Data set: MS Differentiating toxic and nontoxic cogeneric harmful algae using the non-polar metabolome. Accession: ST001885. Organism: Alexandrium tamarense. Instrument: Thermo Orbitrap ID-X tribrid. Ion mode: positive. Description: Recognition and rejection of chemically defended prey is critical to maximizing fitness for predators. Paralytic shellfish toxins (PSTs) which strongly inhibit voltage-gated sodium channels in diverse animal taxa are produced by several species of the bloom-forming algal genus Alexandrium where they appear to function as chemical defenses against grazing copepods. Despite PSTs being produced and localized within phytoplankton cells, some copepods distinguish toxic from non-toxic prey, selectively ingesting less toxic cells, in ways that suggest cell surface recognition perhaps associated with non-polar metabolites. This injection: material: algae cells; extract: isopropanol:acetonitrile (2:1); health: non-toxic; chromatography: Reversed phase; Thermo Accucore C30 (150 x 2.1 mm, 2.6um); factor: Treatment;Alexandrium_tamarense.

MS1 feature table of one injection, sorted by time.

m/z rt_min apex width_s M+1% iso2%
896.770 7.41 8.5e5 6 71 -
1644.124 7.41 7.3e5 4 105 81
1688.385 7.41 4.0e5 4 54 -
1104.823 7.41 3.0e5 4 - -
1768.368 7.42 1.7e6 3 90 84
911.653 7.42 8.2e5 6 68 -
963.666 7.42 5.4e5 5 84 -
846.754 7.42 3.0e5 4 - -
888.766 7.42 3.0e5 7 - -
867.718 7.43 2.5e6 8 - -
946.786 7.43 1.7e6 4 68 -
173.448 7.43 9.8e5 5 - -
929.743 7.43 9.0e5 8 - -
1737.397 7.43 8.6e5 3 109 80
932.770 7.43 8.4e5 4 60 -
1742.352 7.43 5.5e5 4 105 57
776.677 7.43 5.2e5 6 75 -
545.457 7.43 4.9e5 5 - -
931.750 7.43 4.2e5 5 - -
1218.386 7.43 3.5e5 4 - -
881.735 7.43 3.3e5 3 - -
1813.429 7.44 2.6e6 3 98 81
1713.397 7.44 2.0e6 4 127 69
1787.413 7.44 1.6e6 3 108 69
1377.383 7.44 1.3e6 3 111 108
1487.200 7.44 1.0e6 4 136 54
1818.384 7.44 8.4e5 4 144 67
1863.444 7.44 8.1e5 3 114 104
921.690 7.44 7.2e5 4 - -
996.801 7.44 6.6e5 4 75 -
1837.427 7.44 5.8e5 4 101 -
1422.451 7.44 5.1e5 2 90 -
948.765 7.44 3.8e5 4 - -
962.671 7.44 3.6e5 4 - -
595.472 7.44 3.4e5 5 - -
998.817 7.45 2.7e6 4 71 21
852.708 7.45 1.6e6 4 56 24
1050.848 7.45 6.6e5 5 - -
1216.387 7.45 5.1e5 2 - -
1405.398 7.45 3.4e5 5 - -
1687.380 7.45 3.3e5 4 - -
1869.402 7.45 2.9e5 3 114 -
958.786 7.46 1.8e6 4 80 -
972.801 7.46 1.2e6 4 82 -
1792.368 7.46 4.1e5 4 105 -
1380.404 7.46 4.1e5 4 - -
1761.397 7.46 3.4e5 3 125 -
919.679 7.47 1.7e6 6 74 -
826.692 7.47 1.2e6 4 64 22
971.710 7.47 6.6e5 9 73 -
1571.993 7.47 6.6e5 4 78 -
173.449 7.47 5.7e5 5 - -
961.668 7.47 4.3e5 6 - -
473.431 7.47 3.7e5 8 - -
1507.158 7.47 3.3e5 6 - -
982.786 7.47 3.2e5 4 95 -
1036.833 7.48 1.1e6 4 72 33
893.663 7.48 6.0e5 5 79 -
1544.093 7.49 2.1e6 3 82 49
970.784 7.49 1.4e6 7 70 -
1449.173 7.49 1.0e6 4 92 51
738.661 7.49 7.0e5 4 54 -
1409.939 7.49 6.2e5 3 93 57
1051.852 7.49 4.0e5 8 - -
1551.014 7.49 3.5e5 4 - -
916.668 7.49 2.9e5 2 - -
947.710 7.49 2.9e6 6 57 25
1068.802 7.49 2.7e6 4 78 28
1012.833 7.49 2.5e6 7 93 -
1062.849 7.49 2.5e6 4 81 27
1026.849 7.49 1.9e6 6 82 30
815.547 7.49 1.1e6 3 63 -
1021.805 7.49 1.1e6 3 - -
1570.109 7.49 9.5e5 3 94 65
969.764 7.49 8.6e5 5 - -
1430.999 7.49 7.1e5 4 104 59
1106.838 7.49 5.9e5 6 89 -
1866.460 7.49 5.6e5 4 56 -
810.697 7.49 4.4e5 3 - -
854.724 7.49 3.6e5 3 - -
1431.921 7.49 2.9e5 3 87 -
1139.883 7.49 2.8e5 2 - -
502.316 7.49 2.8e5 10 - -
1076.864 7.50 2.0e6 3 75 24
764.677 7.50 1.0e6 4 60 -
819.648 7.50 5.4e5 4 - -
1013.700 7.50 4.3e5 2 77 -
1599.132 7.50 3.8e5 2 - -
834.755 7.50 3.2e5 3 - -
734.588 7.51 2.2e6 3 50 21
479.392 7.51 1.5e6 16 17 -
717.561 7.51 1.1e6 3 49 -
493.408 7.51 7.5e5 12 - -
1460.173 7.51 3.5e5 3 - -
786.734 7.51 3.2e5 3 - -
392.288 7.52 1.6e6 13 19 -
1591.175 7.52 9.3e5 5 86 74
887.653 7.52 6.9e5 3 72 -
828.708 7.52 5.8e5 3 - -
937.870 7.52 5.4e5 3 84 -
